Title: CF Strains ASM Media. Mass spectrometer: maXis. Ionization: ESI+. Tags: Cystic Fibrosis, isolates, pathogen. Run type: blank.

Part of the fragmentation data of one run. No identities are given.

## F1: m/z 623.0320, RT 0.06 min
540.0067 100
623.0334 92
477.9860 72
558.0151 31
541.0081 28
269.9333 24
475.9870 23
413.9710 22
415.9763 21
393.9706 19
291.9362 18
353.9596 17
455.9841 16
395.9628 15
331.9610 14
352.9475 14
457.9794 12
559.0143 12
382.7903 11
621.3664 11

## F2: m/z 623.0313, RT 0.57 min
623.0318 100
540.0058 68
477.9901 34
541.0133 24
415.9695 22
353.9529 20
475.9938 20
308.9188 18
413.9814 16
558.0117 14
125.9906 14
457.9880 14
331.9520 13
351.9574 13
416.9659 11
478.9946 10
247.9356 10
494.0130 9

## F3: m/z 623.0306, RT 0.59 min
540.0067 100
623.0322 66
475.9894 41
477.9854 40
413.9828 30
351.9570 29
393.9650 22
558.0148 19
105.9842 16
331.9607 16
457.9861 15
415.9830 14
391.9800 14
266.0111 13
455.9878 13
248.9830 13
365.0164 12
538.0094 12
206.9612 12
541.0178 12
272.9369 12
333.9476 11
204.9724 11
274.9399 11
478.9796 10
289.9461 10
310.9709 10
290.9254 10
309.9558 9
559.0354 9
476.9932 8

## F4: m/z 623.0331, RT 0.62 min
623.0288 100
540.0060 85
541.0089 29
558.0201 29
415.9668 23
331.9545 22
333.9427 21
455.9946 19
475.9923 19
393.9690 17
373.9765 17
312.9355 16
271.9247 15
371.9635 15
557.9055 15
496.0680 14
614.6304 14
290.9366 14
291.9988 14
477.9920 13
289.9423 11
352.9409 11
413.9781 9

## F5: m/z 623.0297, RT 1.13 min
540.0032 100
477.9849 72
475.9994 72
623.0278 52
393.9709 45
558.0184 39
331.9543 39
455.9904 30
309.9442 29
352.9496 24
373.9649 21
457.9886 20
290.9264 18
183.9521 18
289.9434 18
476.3707 18
353.9679 17
351.9587 17
391.9746 17
541.0049 17
582.6643 17
467.1486 16
168.0053 16
542.0232 16
568.5338 16
413.9979 16
476.0800 16
374.9527 15
398.9622 15
99.9994 15
192.9594 14
227.9879 14
349.9683 14
332.0165 14
311.0183 14
233.9057 13

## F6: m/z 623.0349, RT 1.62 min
623.0300 100
540.0062 56
393.9720 31
477.9961 30
558.0192 28
413.9807 23
415.9750 21
457.9756 21
541.0046 19
540.0727 16
616.0164 15
414.9472 15
455.9809 15
168.0080 14
436.9183 14
443.3112 14
204.9872 14
308.9398 13
152.0551 13
352.9424 13
330.9384 12
327.9654 12
414.9796 12
478.6995 12
127.9910 11
454.9464 11
468.8778 11
406.6999 11
246.9300 11
399.1387 11
619.0396 11
250.8657 11
299.0108 11
228.9136 10
577.1170 10
621.0640 10

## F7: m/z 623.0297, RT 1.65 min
623.0336 100
558.0238 76
540.0073 72
477.9925 40
456.0032 38
415.9701 34
393.9695 33
331.9516 31
193.8830 29
413.9776 27
125.9921 27
283.8903 26
488.3243 25
541.0138 25
614.7540 24
168.0003 24
526.5035 23
120.9526 22
310.9415 22
267.9438 22
351.9535 21
540.1427 21
558.2346 21
570.5743 21
247.9306 20
287.9507 20
493.9919 20
510.7278 20
309.9468 19
419.9061 19
434.9551 19
493.7202 19
475.9958 19
112.9970 18
290.9270 18
557.2065 18

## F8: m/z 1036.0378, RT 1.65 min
943.9919 100
944.9835 29
115.0396 27
526.4990 25
116.0410 15
944.5377 13
870.7245 11
725.7090 10
643.7783 10
75.0181 8
114.0942 8
648.2902 7
753.7129 7
853.6288 7
971.8389 7
944.1529 6
977.9772 6
777.6003 6
922.0024 6
303.0391 5
947.7478 5

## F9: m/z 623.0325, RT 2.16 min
623.0323 100
540.0074 93
477.9889 60
393.9764 41
413.9873 32
349.9610 29
437.2505 25
541.0046 25
456.0534 24
558.0162 24
455.9909 22
156.8599 21
310.9869 20
124.0060 19
371.9573 18
308.9710 17
183.9522 17
226.9777 17
289.9416 17
292.9337 17
476.0412 17
346.9294 16
462.0116 16
353.9475 15
271.0012 15
290.9197 15
311.9392 15
415.9675 15
444.9656 15
268.9174 14
336.9427 14
347.9632 14
168.9678 14
334.9497 14
619.6724 14
621.0240 14

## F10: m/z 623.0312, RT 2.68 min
540.0048 100
623.0292 56
477.9883 52
558.0198 32
433.9807 27
186.9627 25
292.9886 20
411.9122 20
290.0190 19
158.9734 18
456.9935 18
258.8691 17
103.0116 17
394.9839 17
265.0139 16
351.9874 16
560.0162 16
559.0244 16
167.9361 15
269.9979 15
394.0482 15
370.9579 15
371.9595 15
476.9966 15
538.0039 15
395.3594 15
405.9469 15
477.0486 15
540.1101 15
429.0185 14
494.9095 14
539.8006 14
560.9860 14
267.9440 14
308.9296 14
455.9863 14

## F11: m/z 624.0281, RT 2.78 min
622.0279 100
540.0020 13
558.0192 9
415.9739 7
477.9945 6
393.9717 5
476.9984 4
475.9962 4
334.9684 3
276.9867 3
289.9445 3
622.4226 3
259.9000 3
290.9540 3
620.8763 3
290.9235 3
540.0619 3
226.9810 3
365.9784 3
455.9854 3
622.1219 3
435.2333 3
101.9993 3
527.8641 3
542.0197 3
272.9324 2
390.9174 2
560.0165 2
182.9671 2
371.9617 2
538.6835 2
620.2771 2
503.8514 2
541.0076 2
215.0782 2
411.9888 2

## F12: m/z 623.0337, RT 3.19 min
540.0073 100
623.0312 82
558.0178 72
477.9883 62
455.9886 59
393.9706 47
415.9735 41
292.9172 35
405.8828 35
289.9513 33
287.9543 32
328.9996 32
542.0151 31
315.9003 30
395.9684 29
475.9926 29
131.0018 29
311.9539 29
528.3621 27
373.9848 26
329.9522 25
423.9447 24
458.9794 24
245.9379 24
496.0023 24
185.9747 23
478.0565 23
498.9463 23
538.9835 23
351.9650 23
352.0545 23
394.9800 23
204.9732 22
332.3034 22
544.0812 22
590.9091 22

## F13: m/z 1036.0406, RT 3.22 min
943.9825 100
944.9887 48
922.7331 17
115.0378 16
880.8256 14
782.8312 14
478.9869 13
940.8641 12
550.5964 12
820.5326 11
297.0960 11
846.7205 10
945.9950 10
730.6767 10
114.0348 9
558.7422 9
460.9574 9
726.6201 9
271.0866 9
816.8300 9
713.7161 8
715.7302 7
820.7376 7
850.9192 7
945.2715 7
953.5095 7
119.0756 6
507.2301 6
659.7744 6
114.0518 6
944.0770 5

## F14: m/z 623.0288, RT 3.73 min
540.0093 100
623.0313 91
477.9969 54
393.9731 48
558.0167 29
541.0067 23
494.9271 21
188.0089 20
248.9710 20
380.8510 20
542.4687 20
98.9805 18
137.0980 18
203.9669 18
290.9845 18
432.9637 18
395.9616 18
476.0306 18
327.9620 17
351.9687 17
373.9662 17
394.0758 17
274.9250 16
175.0316 16
394.9681 16
413.9803 16
456.0012 15
457.9749 15
316.9398 15
451.8738 15
309.9751 15
350.9849 15
390.8978 15
333.1119 14
374.0271 14
423.8464 14

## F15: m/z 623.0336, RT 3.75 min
540.0075 100
623.0365 83
477.9923 55
558.0059 46
331.9482 39
352.9352 38
457.9877 33
475.9967 32
290.9252 29
332.9391 29
540.0851 28
291.9449 27
477.0027 27
398.9403 26
287.9406 26
309.9546 26
354.9359 23
162.9504 23
269.9346 23
455.9921 23
456.1516 22
509.9871 22
416.9705 21
538.0146 21
550.9368 21
290.9777 21
412.9818 21
586.5872 21
274.9260 21
329.9552 21
351.9686 21
413.9746 20
621.0396 20
620.5195 20
310.9943 19
371.9692 19

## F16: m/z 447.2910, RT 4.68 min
447.2918 100
188.9604 17
197.9649 15
401.2189 13
334.9467 13
346.1049 12
184.8866 11
317.9989 11
192.8466 11
262.1096 11
243.1434 10
191.0318 10
263.0340 10
412.1786 10
210.8546 9
289.8329 9
246.9365 9
310.7702 9
445.2894 9
351.0222 8
250.8660 8
230.9484 8
252.9483 7
139.0039 7
306.1305 6
420.9377 5

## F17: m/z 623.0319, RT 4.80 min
623.0333 100
558.0222 98
540.0021 61
331.9523 60
291.9426 56
496.0079 50
477.9890 44
475.9873 43
541.0095 39
419.2305 34
290.0190 30
314.1609 29
393.9683 29
353.9531 27
176.0640 26
208.9624 26
131.0109 26
127.0125 25
542.6724 25
530.9742 25
478.9565 24
352.0396 23
208.9825 23
230.9272 23
476.9899 23
226.9331 22
265.9499 22
391.9872 22
332.7855 22
422.6768 22
455.9711 22
620.1286 22
216.0004 22
271.9448 21
310.0066 21
417.9576 21

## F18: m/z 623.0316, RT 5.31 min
623.0328 100
540.0045 75
558.0124 49
413.9847 29
332.9666 27
477.9886 26
395.9695 23
101.0718 22
541.0081 21
478.9852 21
351.9909 20
456.9882 19
394.0361 19
454.7176 18
356.9497 18
162.9985 18
377.1936 18
149.0090 17
308.7686 17
222.1167 17
232.9887 17
270.0042 17
475.9874 17
559.0135 17
204.9730 16
299.9397 16
125.9918 16
198.8635 15
602.0455 15
289.9341 15
435.0257 15
336.9539 15
522.2249 15
352.9425 14
262.0996 14
369.0153 14

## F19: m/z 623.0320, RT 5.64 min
621.4189 100
623.0309 81
540.0043 64
558.0107 60
495.9935 41
477.9907 40
118.1015 38
455.9818 35
349.9912 31
389.2292 30
351.9724 29
542.0244 29
618.5109 27
406.9367 27
372.9706 26
393.9693 26
547.9550 25
124.0150 25
135.0067 24
136.1245 24
223.0777 24
282.2718 24
168.8259 24
331.9592 24
367.1430 24
377.2170 24
400.3075 24
353.9708 23
478.9707 23
494.0165 23
356.9537 23
394.9721 23
396.8390 23
538.0193 23
270.9230 22
289.9411 22

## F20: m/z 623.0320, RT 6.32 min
540.0059 100
623.0345 74
415.9796 35
393.9706 33
475.9915 31
558.0301 29
252.9293 28
477.9888 26
115.0390 24
502.2508 24
349.9541 22
494.0055 21
227.9884 20
307.2200 20
455.9907 20
539.5975 19
153.1307 19
589.3879 18
311.1416 18
390.8113 18
433.9846 18
434.9597 18
227.9584 17
621.4205 17
233.9973 17
285.9440 17
529.0248 17
431.9840 16
456.9885 16
620.4009 16
289.9445 16
309.1637 16
456.4617 16
478.9740 16
589.8610 15
353.9489 15

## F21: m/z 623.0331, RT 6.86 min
623.0330 100
540.0039 35
413.9803 32
475.9874 24
477.9984 23
332.9708 22
55.9902 22
126.0980 21
289.9854 21
476.0180 20
393.9691 20
213.0339 20
415.9953 19
398.9926 19
421.7133 19
143.1237 19
574.3660 19
258.8535 18
621.4079 18
477.0014 17
244.1241 17
541.0111 17
545.9287 17
197.1688 17
396.9503 17
370.0706 16
455.9897 16
558.0122 16
269.9884 16
371.9813 16
289.9440 15
371.1536 15
188.0762 15
114.0138 15
245.9288 15
267.9997 15

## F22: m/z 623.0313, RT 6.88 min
623.0349 100
540.0125 61
477.9897 55
475.9965 51
331.9487 50
289.9406 44
393.9719 38
455.9962 37
395.9672 31
100.1130 30
415.9711 29
245.9319 29
228.9080 28
558.0183 27
230.0733 27
619.5403 25
226.9722 25
227.9256 25
353.9484 24
396.9622 23
537.1534 23
539.2286 23
541.2292 22
186.9602 22
351.9766 22
178.9722 21
422.6813 21
428.9860 21
621.4318 21
619.3325 21
291.9317 20
540.0737 20
177.1235 19
212.1354 19
265.9502 19
199.7872 18

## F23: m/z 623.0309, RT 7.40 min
623.0300 100
540.0018 99
558.0153 52
478.0998 41
398.9601 40
477.9911 40
250.9194 39
264.2664 38
311.9449 35
204.0861 34
553.3049 33
414.9798 32
352.0245 31
123.9950 29
415.9684 27
126.0554 27
167.0279 27
367.2381 27
416.9785 27
156.9895 26
265.2759 26
270.9294 26
312.0152 26
475.9810 26
519.6842 26
621.2426 26
287.9507 25
479.9966 25
290.9336 24
620.3659 24
393.9684 24
542.0010 24
248.0089 23
306.9725 22
333.9540 22
126.9743 22

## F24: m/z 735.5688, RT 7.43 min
184.0751 100
644.0021 15
473.2916 13
696.9073 12
185.0784 11
314.7705 11
241.0710 11
341.2954 11
356.1390 11
478.3562 11
645.0056 11
383.0535 10
569.8435 10
731.5982 10
697.0175 9
492.7271 9
662.4576 9
370.2536 9
417.0272 9
607.2366 9
266.2481 8
534.5252 8
580.9869 8
358.7924 8
441.3005 8
504.3599 8
649.3234 8
80.0621 8
528.2064 8
591.5322 8
382.8862 7
619.3365 7
181.1244 7
355.2917 7
689.4547 7
221.1283 7

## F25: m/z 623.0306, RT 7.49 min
540.0112 100
623.0383 65
558.0040 47
393.9704 35
477.9843 30
458.0001 26
225.1756 24
125.9951 23
204.9929 23
364.7167 23
445.1840 23
572.1185 22
478.9736 22
346.2007 21
549.7894 21
247.2144 21
542.0008 21
559.0266 21
475.9972 20
372.9511 19
477.0092 19
264.2602 19
470.9462 18
143.9999 18
354.9432 18
310.7663 18
333.9466 17
621.4235 17
620.3542 17
411.5045 16
579.5886 16
287.9338 16
529.4680 16
599.3755 16
101.0558 16
435.9881 16

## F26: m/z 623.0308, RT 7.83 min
540.0021 100
623.0300 89
455.9871 67
619.4407 44
393.9645 39
349.2143 38
165.1245 37
271.9381 36
413.9857 36
269.0318 35
502.4644 35
602.0286 35
207.0272 34
176.1009 32
354.9358 32
268.9869 30
269.9405 30
477.9943 29
277.0990 29
621.4110 28
264.2732 28
342.8101 28
539.6249 28
560.0209 28
218.8522 27
415.9635 26
620.4186 26
454.0863 26
243.9374 24
333.9431 24
351.9685 24
453.1506 24
440.4323 24
477.0093 24
559.0569 24
367.8973 23

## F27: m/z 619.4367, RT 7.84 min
619.4391 100
540.0062 50
558.0142 24
264.2764 20
204.9702 19
254.0210 19
481.2953 19
184.0737 18
144.0691 17
285.8531 17
329.8473 17
383.6568 16
448.8700 16
600.2861 16
186.9599 15
477.9910 15
270.9164 15
372.1915 15
455.9824 15
553.4077 15
457.0095 14
569.2742 14
476.0005 14
476.9963 14
231.0811 14
540.9972 14
576.9644 13
409.0284 13
412.9050 12
617.3247 12
133.0826 12
310.9381 12
413.9724 12
288.9230 12
339.2054 12
573.3555 12

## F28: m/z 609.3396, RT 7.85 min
609.3401 100
110.0769 10
435.0671 9
487.3277 8
122.0636 8
134.0219 8
208.1040 7
593.3610 7
358.1449 7
591.2227 7
354.0113 7
606.8250 7
105.0694 7
164.0789 7
281.0472 7
478.3212 7
312.2574 6
336.2245 6
206.9185 6
125.0019 6
167.9797 6
184.0730 6
344.1952 6
324.7012 5
426.4036 5
311.2571 5
547.5497 5
607.4470 5
607.3311 5
601.5187 5
173.0908 5
263.1820 5
315.3844 4
343.7712 4
605.6405 3

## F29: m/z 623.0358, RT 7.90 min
540.0082 100
623.0301 53
477.9964 44
475.9951 41
332.9956 27
496.7327 25
296.0176 25
466.9429 25
208.9594 24
146.0202 24
241.0123 24
269.9291 23
621.4955 22
620.4531 22
264.2635 21
393.9644 21
604.5991 21
351.9671 20
415.9743 20
550.7314 20
295.2657 19
310.0134 19
311.9519 19
396.2093 19
162.0533 19
233.1223 19
338.2505 19
387.1533 19
252.9354 18
280.1383 18
315.7269 18
415.1498 18
493.9941 18
353.9590 17
479.0002 17
342.6849 17

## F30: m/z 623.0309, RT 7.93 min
540.0058 100
623.0273 83
413.9723 61
393.9685 56
541.0095 46
477.9884 40
558.0172 36
620.4284 34
267.9438 30
192.0412 29
371.0189 28
348.7129 28
411.9836 27
416.9500 27
354.9470 26
535.4125 26
184.9161 26
221.1371 26
243.9467 25
289.9510 25
524.8811 24
235.0565 24
184.0796 24
559.0210 24
264.2733 23
329.9628 23
416.9784 23
611.5891 23
619.4407 23
292.9305 23
296.9486 22
359.8964 22
371.9729 22
380.1062 22
539.5970 22
439.4107 22

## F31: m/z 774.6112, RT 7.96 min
184.0734 100
282.2784 24
98.9191 16
97.1047 15
185.0823 13
632.5804 13
733.5380 13
772.5868 13
124.1212 12
203.1331 12
90.9415 12
548.6111 12
579.9908 12
676.5919 12
633.5788 11
186.0810 11
249.2565 11
264.2653 11
278.0860 11
521.8799 11
417.3602 11
350.2068 11
341.3065 10
148.1223 10
290.0934 10
542.1353 10
694.0190 10
371.0305 9
432.6948 9
206.0560 9
565.5289 9
592.5674 9
755.5918 9
634.6119 9
614.6213 9
684.7861 9

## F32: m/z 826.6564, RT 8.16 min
184.0749 100
264.2665 15
648.6356 11
87.0433 11
242.9019 11
633.6366 11
125.1355 10
367.1472 10
551.4976 10
591.5283 10
725.5551 10
185.0759 9
352.4092 9
764.4815 9
186.0751 9
811.6862 9
635.6146 9
308.3083 8
277.8709 8
623.9814 8
675.0270 8
280.0888 8
630.6229 8
771.5715 8
425.4115 8
812.6436 8
823.5345 8
146.9852 8
642.6754 7
725.6461 7
824.6385 7
767.5708 7
735.3167 7
314.0766 6
618.6183 6
642.5847 6

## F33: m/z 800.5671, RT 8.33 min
184.0748 100
264.2645 13
185.0753 12
104.1363 8
416.3376 8
99.0853 8
76.0513 7
509.3320 6
183.9201 6
639.5792 6
304.2273 6
620.5889 6
659.5754 6
603.6124 6
293.9795 6
344.1364 6
659.6417 6
233.1861 5
265.2501 5
499.5502 5
620.5345 5
582.9725 5
602.3384 5
625.5011 5
670.5868 5
800.5769 5
221.1373 5
785.6443 5
797.6449 5
146.9826 5
219.0994 5
655.5841 5
302.8386 5
141.8280 5
293.1757 4
378.3258 4

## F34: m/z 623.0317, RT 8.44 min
623.0323 100
540.0012 62
477.9889 51
351.9573 44
353.2825 40
558.0116 39
475.9879 37
248.9834 32
212.9987 31
312.0186 30
312.9358 30
133.0574 29
168.0044 28
184.0683 28
331.9662 28
268.9861 27
483.3733 27
566.0063 27
603.2997 27
478.9962 26
397.2309 25
236.9713 25
303.2191 25
443.1439 25
126.0130 24
383.2831 24
577.3751 24
211.0999 23
235.0657 23
282.2800 23
395.9641 23
388.3472 22
539.3201 22
264.2661 21
356.9535 21
540.9949 21

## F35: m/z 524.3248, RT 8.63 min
522.5958 100
524.3240 38
522.6618 28
291.2188 18
287.0243 14
419.2675 14
381.2315 13
511.0881 13
425.3869 12
506.3670 11
287.1051 11
343.2118 11
522.5470 11
200.1160 11
284.2928 11
425.4361 11
522.7073 10
490.9775 9
370.9888 9
521.2676 8
274.0240 8
344.9005 8
352.9617 8
522.4846 8
305.9394 7
388.8610 7
407.1617 7
521.6580 6
426.3961 6

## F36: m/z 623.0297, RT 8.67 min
540.0045 100
477.9824 50
413.9807 44
264.2704 41
265.2670 37
103.9924 31
520.0043 26
204.9733 25
491.5987 25
593.0617 24
138.0517 24
398.4446 23
300.2603 22
619.3708 22
252.2699 21
247.9623 21
424.3584 21
478.3437 21
184.2115 21
290.9271 20
558.0102 20
352.9878 19
411.0818 19
282.2828 19
439.4072 19
476.9921 19
476.4717 18
415.9759 18
619.5847 18
289.9447 17
582.5267 17
434.9641 17
541.0206 17
177.1049 17
341.3546 17
361.7471 17

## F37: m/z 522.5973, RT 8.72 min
522.5973 100
88.0476 15
85.0336 15
473.2833 14
184.0739 14
437.7793 12
381.3284 10
475.2964 10
520.5935 9
387.2319 9
151.1497 8
282.2819 8
335.2487 8
268.3054 8
102.1017 7
427.0232 7
226.8882 5
258.8244 5
492.7230 5
520.5278 5
520.1514 5
270.3181 5

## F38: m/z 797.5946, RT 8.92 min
184.0725 100
185.0767 16
794.6238 15
177.9869 15
358.3072 15
104.1100 14
186.2242 14
697.6376 13
369.3442 13
86.0982 13
518.9780 13
120.9637 13
537.3697 12
191.1280 12
337.2827 12
620.6042 12
652.5089 12
735.4888 12
738.5000 12
293.1112 12
552.2679 12
757.5662 12
208.0039 11
520.4327 11
204.0976 11
697.5641 11
391.0316 11
737.4200 10
740.4622 10
498.4182 10
740.5325 10
591.5231 10
654.5568 10
702.6660 10
242.2733 9
341.3104 9

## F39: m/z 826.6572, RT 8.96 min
184.0745 100
86.1001 15
264.2752 12
689.6519 9
125.0037 8
185.0761 8
147.9605 7
240.1001 7
204.0927 7
824.5720 7
218.0564 6
627.5333 6
282.2837 6
811.6750 6
265.2661 6
441.2552 6
109.9041 6
622.4531 6
742.5575 6
327.9372 5
117.0971 5
256.8170 5
606.6058 5
607.4579 5
823.5537 5
133.1012 5
654.6234 5
727.5055 5
478.3339 5
648.6508 5
564.5657 5
752.5415 5
558.1840 5
565.5547 5
824.5187 5
241.1145 5

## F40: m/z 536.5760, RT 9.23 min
536.5779 100
282.2848 25
264.2629 17
299.3081 14
303.0707 13
124.9999 12
441.2092 11
284.2999 10
119.0844 10
243.1188 10
345.1738 10
265.2536 10
533.3317 9
225.0894 9
222.9681 8
379.1502 8
123.1356 8
176.9859 8
313.3337 8
471.7885 8
116.9509 8
181.0230 7
307.2725 7
283.3017 7
300.3052 7
443.2701 7
401.7249 7
240.8954 6
299.7198 6
157.1019 6
269.2996 6
267.0757 5
423.2454 5
497.2742 5
256.2693 5
471.5338 5
